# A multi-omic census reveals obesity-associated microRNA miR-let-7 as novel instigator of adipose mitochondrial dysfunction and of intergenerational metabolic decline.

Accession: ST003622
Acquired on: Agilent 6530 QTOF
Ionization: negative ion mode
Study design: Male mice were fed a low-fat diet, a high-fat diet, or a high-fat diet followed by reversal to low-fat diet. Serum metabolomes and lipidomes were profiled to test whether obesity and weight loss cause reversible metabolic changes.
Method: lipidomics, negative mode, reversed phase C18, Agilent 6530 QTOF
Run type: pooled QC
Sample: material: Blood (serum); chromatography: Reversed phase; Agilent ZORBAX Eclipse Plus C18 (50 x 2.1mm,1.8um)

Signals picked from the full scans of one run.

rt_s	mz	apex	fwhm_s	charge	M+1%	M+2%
422	968.650	5.4e3	7	1	69	31
423	899.699	4.5e3	6	1	55	-
425	778.576	9.7e3	7	1	53	-
426	756.592	5.2e3	6	1	50	16
426	680.619	5.1e3	17	1	55	-
427	804.592	1.2e4	7	1	56	-
428	654.601	4.7e3	11	-	-	-
429	780.592	1.7e4	6	1	53	-
429	862.597	4.6e3	5	1	51	-
430	652.590	2.1e4	7	1	45	-
430	628.546	5.8e3	7	1	49	44
430	706.563	3.9e3	7	1	55	16
431	1035.992	4.1e3	34	-	-	-
432	1175.774	1.3e4	7	1	82	38
434	806.605	3.5e3	14	1	48	-
436	654.572	7.0e3	13	1	60	57
436	732.579	5.8e3	12	1	48	16
437	678.605	2.5e4	6	1	47	-
437	873.706	2.0e4	8	1	58	18
437	955.709	4.9e3	8	-	-	-
438	796.667	2.1e4	7	1	50	16
438	856.688	1.6e4	7	1	52	19
438	859.674	3.7e3	8	1	67	27
438	910.662	7.3e3	8	1	57	22
438	938.691	4.8e3	7	1	59	28
439	828.693	8.5e3	7	1	58	22
439	832.644	6.4e3	8	1	59	47
447	698.632	2.1e4	6	1	48	-
447	638.611	1.3e4	6	1	46	13
447	752.604	1.1e4	6	1	49	-
447	668.618	4.4e3	9	-	-	-
447	694.636	3.6e3	10	-	-	-
448	674.588	7.8e3	6	1	48	45
448	701.608	5.2e3	11	-	-	-
449	704.620	1.6e4	6	1	50	14
449	758.608	6.0e3	7	1	53	-
449	681.587	3.9e3	18	-	-	-
450	680.591	5.3e3	6	-	-	-
452	666.609	1.2e4	6	1	50	-
452	642.562	4.0e3	6	1	43	-
452	664.626	1.1e4	6	1	51	-
452	778.620	1.0e4	6	1	56	19
452	700.606	7.7e3	5	-	-	-
453	724.647	1.8e4	7	1	52	18
453	702.605	4.4e3	9	1	41	-
453	727.627	4.4e3	6	-	-	-
457	692.621	9.2e3	6	1	51	-
457	810.683	3.6e4	7	1	55	17
457	873.685	7.2e3	7	1	58	23
457	970.666	4.6e3	7	1	65	32
458	870.704	2.5e4	7	1	60	19
458	924.676	1.5e4	6	1	49	16
458	846.660	1.3e4	7	1	53	45
458	952.707	8.2e3	7	1	61	22
458	900.714	4.1e3	7	1	59	-
464	59.080	3.5e3	20	-	-	-
467	265.151	3.5e3	250	1	17	-
467	766.620	5.8e3	6	1	49	-
467	688.604	5.2e3	6	1	44	46
468	712.647	1.6e4	6	1	50	15
468	652.626	9.4e3	6	1	47	14
469	529.466	3.0e5	8	1	38	7
470	680.622	2.2e5	6	1	46	-
470	620.601	2.9e4	6	1	46	12
471	656.577	4.8e4	6	1	43	40
471	734.593	1.6e4	7	1	48	-
471	666.606	8.5e3	6	1	55	-
471	711.637	3.9e3	5	-	-	-
472	711.629	4.0e3	11	-	-	-
474	683.602	2.4e4	11	-	-	-
474	710.627	9.9e3	11	-	-	-
475	684.596	1.8e4	9	1	39	12
475	706.637	1.3e5	6	1	48	13
475	682.599	3.7e4	5	-	-	-
475	646.616	1.8e4	6	1	47	13
475	736.645	5.7e3	7	1	51	-
476	709.619	1.5e4	7	-	-	-
476	760.609	1.5e4	7	1	52	14
482	527.449	3.8e4	7	1	38	-
482	59.080	3.5e3	9	-	-	-
483	682.630	1.4e4	5	1	48	-
483	658.591	3.6e3	6	1	41	49
487	666.641	1.1e4	7	1	54	17
487	702.618	7.3e3	7	1	49	49
487	780.633	9.8e3	6	1	50	16
488	726.663	1.9e4	6	1	48	17
488	729.640	4.4e3	7	1	56	19
488	709.651	3.9e3	5	-	-	-
489	752.678	3.7e3	8	1	54	27
490	670.593	1.1e4	7	1	49	46
490	748.608	6.0e3	7	1	54	15
491	694.637	3.8e4	7	1	50	19
491	697.620	6.2e3	6	1	52	-
491	634.616	5.4e3	7	1	47	17
491	1012.774	3.4e3	7	-	-	-
492	988.774	3.5e3	7	1	73	-
508	738.665	4.9e3	7	-	-	-
508	209.008	3.5e3	110	-	-	-
508	762.624	1.3e4	8	1	49	16
509	708.653	9.0e4	6	1	48	15
509	684.608	2.7e4	6	1	48	42
509	648.631	1.3e4	6	1	47	12
509	711.635	1.3e4	7	1	52	14
518	724.681	4.0e3	7	1	52	-
520	711.668	3.6e3	7	-	-	-
521	722.668	3.5e3	12	1	52	-
525	59.080	3.7e3	16	-	-	-
526	141.117	2.7e4	4	-	-	-
536	738.698	5.5e3	8	1	55	-
539	141.117	2.9e4	11	1	4	-
541	248.964	4.2e3	161	-	-	-
543	276.995	3.6e3	197	-	-	-
560	59.079	3.8e3	8	-	-	-
595	456.998	3.5e3	276	-	-	-
617	422.133	3.4e3	292	-	-	-
632	539.001	3.7e3	313	-	-	-
639	775.613	3.6e3	18	1	65	36
640	280.982	3.5e3	100	-	-	-
670	265.150	4.8e3	49	-	-	-
676	277.185	3.8e3	48	-	-	-
677	305.217	5.5e3	23	1	22	-
678	141.116	3.5e4	136	-	-	-
690	141.116	3.4e4	7	-	-	-
691	621.003	3.6e3	308	-	-	-
743	248.962	3.6e3	90	-	-	-
748	288.017	3.4e3	9	-	-	-
754	305.218	4.0e3	7	-	-	-
771	403.005	4.0e3	163	-	-	-
817	288.014	5.1e3	26	-	-	-
831	390.001	3.4e3	3	-	-	-
836	248.962	3.7e3	29	-	-	-
842	141.113	3.8e4	9	-	-	-
856	141.113	3.9e4	11	-	-	-
859	287.994	4.8e3	5	-	-	-
862	447.032	3.5e3	4	1	26	-
